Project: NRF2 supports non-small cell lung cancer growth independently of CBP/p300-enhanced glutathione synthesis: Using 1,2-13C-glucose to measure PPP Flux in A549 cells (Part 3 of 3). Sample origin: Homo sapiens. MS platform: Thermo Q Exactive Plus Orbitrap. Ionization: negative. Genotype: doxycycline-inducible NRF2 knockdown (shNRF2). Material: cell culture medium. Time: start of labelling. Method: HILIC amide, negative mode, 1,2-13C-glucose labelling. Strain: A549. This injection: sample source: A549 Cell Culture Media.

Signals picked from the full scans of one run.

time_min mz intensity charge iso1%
1.67 147.976 8.8e4 - -
1.67 249.012 6.4e4 - -
1.68 87.044 3.5e5 - -
1.68 147.962 7.4e4 - -
1.68 242.220 6.4e4 - -
1.68 87.007 5.8e5 - -
1.68 174.996 2.3e5 - -
1.68 125.899 7.2e4 - -
1.68 135.970 1.1e6 - -
1.68 279.160 2.4e5 - -
1.69 89.023 5.6e5 - -
1.69 128.034 1.3e5 - -
1.69 241.108 1.2e5 - -
1.69 248.998 1.1e5 - -
1.69 153.030 1.1e5 - -
1.69 86.032 3.6e5 - -
1.69 89.020 1.2e5 - -
1.69 102.027 1.1e5 - -
1.70 72.016 2.7e5 - -
1.70 214.144 1.6e5 - -
1.70 303.013 1.8e5 - -
1.71 192.066 6.4e5 1 14
1.71 117.927 5.4e5 - -
1.71 213.982 1.8e5 - -
1.71 125.899 1.0e5 - -
1.71 158.005 9.7e4 - -
1.71 159.914 9.3e4 - -
1.71 101.023 8.4e5 - -
1.71 146.907 1.6e5 - -
1.71 248.994 1.5e5 - -
1.71 339.327 8.3e4 - -
1.72 89.014 6.1e5 - -
1.72 220.061 1.7e5 - -
1.72 222.058 7.8e4 - -
1.72 305.010 7.2e4 - -
1.72 131.070 1.0e5 - -
1.72 105.988 7.1e4 - -
1.72 205.159 6.6e4 - -
1.72 119.025 1.7e5 - -
1.72 131.034 1.5e5 - -
1.73 225.052 2.5e5 - -
1.73 255.047 1.1e5 - -
1.73 222.052 9.8e4 - -
1.73 157.993 8.2e4 - -
1.73 199.097 7.4e4 - -
1.73 119.016 9.9e5 - -
1.73 149.993 2.0e5 - -
1.73 184.009 1.1e5 - -
1.73 149.045 8.7e4 - -
1.73 249.009 6.6e4 - -
1.73 275.036 6.3e4 - -
1.74 88.011 9.6e5 - -
1.74 150.048 7.3e5 1 7
1.74 176.038 1.5e5 - -
1.74 248.952 1.3e5 - -
1.74 179.958 6.5e4 - -
1.74 179.037 7.5e5 - -
1.74 118.055 1.2e5 - -
1.74 95.979 6.9e4 - -
1.75 184.084 1.4e5 - -
1.75 227.165 9.1e4 - -
1.75 249.002 6.9e4 - -
1.75 249.097 3.9e5 - -
1.75 126.904 2.2e5 - -
1.75 248.948 9.2e4 - -
1.76 71.013 3.6e5 - -
1.76 248.994 1.6e5 - -
1.76 257.054 1.1e6 1 7
1.76 248.847 5.4e5 - -
1.76 239.068 3.4e5 - -
1.76 118.021 2.9e5 - -
1.76 113.023 2.5e5 - -
1.76 294.982 1.0e5 - -
1.76 147.945 7.0e4 - -
1.77 117.927 5.8e5 - -
1.77 124.001 1.9e5 - -
1.77 120.037 1.4e5 - -
1.77 116.971 7.5e4 - -
1.78 230.034 5.1e5 - -
1.78 110.035 1.4e5 - -
1.78 89.014 4.1e5 - -
1.79 62.003 1.4e5 - -
1.80 133.040 7.1e4 - -
1.80 148.906 7.1e4 - -
1.80 249.095 2.1e5 - -
1.81 127.000 9.9e5 - -
1.81 381.882 5.2e5 - -
1.81 116.933 2.2e5 - -
1.81 223.019 1.5e5 - -
1.82 135.970 1.1e6 - -
1.82 262.091 1.3e5 - -
1.82 144.044 6.3e4 - -
1.82 119.016 1.0e6 - -
1.82 156.990 8.9e5 - -
1.82 232.031 2.1e5 - -
1.82 351.221 1.3e5 - -
1.82 116.971 8.0e4 - -
1.82 211.097 7.9e4 - -
1.82 145.086 6.2e4 - -
1.83 128.009 7.7e4 - -
